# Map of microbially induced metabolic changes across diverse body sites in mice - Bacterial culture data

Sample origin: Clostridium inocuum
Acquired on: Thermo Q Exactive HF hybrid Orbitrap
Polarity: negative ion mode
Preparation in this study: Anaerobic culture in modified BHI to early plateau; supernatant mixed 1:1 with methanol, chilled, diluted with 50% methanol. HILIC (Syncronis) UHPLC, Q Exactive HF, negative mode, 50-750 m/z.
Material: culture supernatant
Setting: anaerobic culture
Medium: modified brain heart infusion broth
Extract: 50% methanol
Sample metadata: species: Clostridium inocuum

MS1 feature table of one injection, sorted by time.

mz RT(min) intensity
181.939 0.58 1.0e4
157.967 0.58 1.0e4
102.956 0.59 3.9e4
137.035 0.59 2.5e4
158.081 0.59 2.5e4
215.867 0.59 2.1e4
144.066 0.59 1.6e4
299.918 0.59 1.3e4
254.878 0.59 1.3e4
75.008 0.59 1.0e4
217.864 0.59 9.8e3
201.801 0.60 8.2e4
205.839 0.60 7.2e4
207.836 0.60 6.8e4
244.849 0.60 5.5e4
246.846 0.60 4.5e4
195.811 0.60 4.3e4
125.873 0.60 2.2e4
220.813 0.60 1.3e4
248.843 0.60 1.2e4
127.870 0.60 1.2e4
92.928 0.60 1.2e4
193.815 0.62 3.7e4
209.833 0.62 1.9e4
271.833 0.62 1.5e4
196.810 0.62 1.5e4
218.816 0.62 1.2e4
297.732 0.63 6.3e4
295.735 0.63 4.8e4
255.821 0.63 1.0e4
291.784 0.64 2.8e4
156.012 0.64 2.2e4
269.836 0.64 1.5e4
257.818 0.64 9.8e3
153.868 0.65 6.3e4
155.865 0.65 3.4e4
230.868 0.65 3.2e4
169.833 0.65 2.9e4
167.836 0.65 2.7e4
131.944 0.65 2.2e4
169.834 0.65 1.2e4
171.831 0.65 1.0e4
121.029 0.67 5.1e4
166.050 0.67 3.4e4
159.011 0.67 2.7e4
123.008 0.67 1.2e4
180.102 0.68 6.7e4
228.123 0.68 3.8e4
141.019 0.68 2.1e4
112.040 0.68 1.6e4
159.065 0.68 1.3e4
135.894 0.69 5.8e4
157.011 0.69 5.5e4
84.009 0.69 4.4e4
152.035 0.69 3.8e4
192.928 0.69 3.5e4
156.102 0.69 3.5e4
146.923 0.69 3.2e4
139.944 0.69 3.2e4
102.956 0.69 3.1e4
184.934 0.69 2.5e4
133.014 0.69 2.5e4
132.900 0.69 2.2e4
195.113 0.69 2.1e4
84.990 0.69 1.9e4
214.086 0.69 1.7e4
137.891 0.69 1.6e4
194.923 0.69 1.3e4
181.939 0.69 1.1e4
92.928 0.69 1.1e4
102.019 0.69 9.8e3
117.055 0.69 9.4e3
182.988 0.70 7.4e4
187.097 0.70 7.0e4
110.035 0.70 5.1e4
313.835 0.70 4.9e4
213.888 0.70 4.4e4
145.050 0.70 3.9e4
100.952 0.70 3.4e4
174.055 0.70 3.3e4
100.914 0.70 2.9e4
310.840 0.70 2.6e4
160.841 0.70 2.5e4
170.045 0.70 2.4e4
215.885 0.70 2.4e4
162.838 0.70 2.3e4
128.928 0.70 2.0e4
228.993 0.70 1.8e4
88.988 0.70 1.4e4
144.890 0.70 1.4e4
180.066 0.70 1.3e4
225.112 0.70 1.2e4
150.889 0.70 1.1e4
202.881 0.70 1.1e4
229.097 0.70 1.0e4
73.970 0.70 1.0e4
109.999 0.72 8.4e4
107.956 0.72 7.6e4
125.928 0.72 7.0e4
100.914 0.72 4.9e4
139.001 0.72 3.0e4
255.790 0.72 3.0e4
329.232 0.72 2.9e4
115.897 0.72 2.8e4
146.927 0.72 2.8e4
280.951 0.72 2.1e4
353.717 0.72 2.0e4
144.891 0.72 2.0e4
269.787 0.72 1.6e4
119.907 0.72 1.6e4
261.774 0.72 1.5e4
386.170 0.72 1.4e4
228.853 0.72 1.4e4
176.071 0.72 1.2e4
340.165 0.72 1.2e4
228.066 0.72 1.1e4
263.771 0.72 1.1e4
177.040 0.72 1.0e4
271.784 0.72 9.6e3
120.056 0.72 9.5e3
235.819 0.73 8.7e4
198.863 0.73 8.5e4
194.905 0.73 7.2e4
273.901 0.73 6.6e4
245.848 0.73 6.5e4
253.793 0.73 4.8e4
199.850 0.73 4.7e4
202.856 0.73 4.5e4
334.744 0.73 3.5e4
232.824 0.73 3.3e4
100.952 0.73 3.1e4
242.853 0.73 2.6e4
307.879 0.73 2.1e4
300.783 0.73 2.1e4
380.712 0.73 1.7e4
219.832 0.73 1.7e4
141.923 0.73 1.6e4
218.816 0.73 1.6e4
290.852 0.73 1.5e4
291.784 0.73 1.3e4
220.813 0.73 1.3e4
199.864 0.73 1.3e4
293.781 0.73 1.3e4
263.821 0.73 1.1e4
218.824 0.73 1.1e4
202.858 0.73 1.1e4
187.941 0.74 8.8e4
94.004 0.74 8.1e4
118.926 0.74 5.2e4
232.931 0.74 3.8e4
100.945 0.74 3.4e4
115.943 0.74 2.5e4
176.874 0.74 2.3e4
230.868 0.74 1.9e4
229.936 0.74 1.8e4
328.777 0.74 1.1e4
135.019 0.74 1.0e4
169.904 0.74 1.0e4
415.694 0.74 1.0e4
100.926 0.74 9.6e3
157.900 0.75 9.6e4
399.700 0.75 4.5e4
140.931 0.75 1.6e4
180.890 0.75 1.6e4
417.702 0.75 1.4e4
249.806 0.75 1.3e4
331.855 0.75 1.1e4
226.829 0.77 4.4e4
416.702 0.77 3.0e4
186.924 0.77 2.2e4
284.840 0.77 1.2e4
98.955 0.77 1.1e4
183.929 0.77 9.7e3
397.705 0.77 9.7e3
316.777 0.78 5.8e4
317.777 0.78 2.5e4
299.775 0.78 2.1e4
57.975 0.78 1.7e4
214.858 0.78 1.6e4
235.895 0.78 1.2e4
256.845 0.78 1.1e4
253.911 0.78 1.1e4
314.783 0.78 9.5e3
275.832 0.79 8.2e4
185.895 0.79 4.1e4
137.904 0.79 3.9e4
277.830 0.79 3.3e4
185.894 0.79 2.9e4
234.927 0.79 1.9e4
139.903 0.79 1.5e4
208.901 0.79 1.5e4
160.911 0.79 1.4e4
187.892 0.79 1.3e4
154.980 0.79 1.1e4
224.802 0.80 9.1e4
61.988 0.80 8.7e4
178.880 0.80 7.3e4
249.807 0.80 5.1e4
121.913 0.80 3.6e4
206.903 0.80 3.6e4
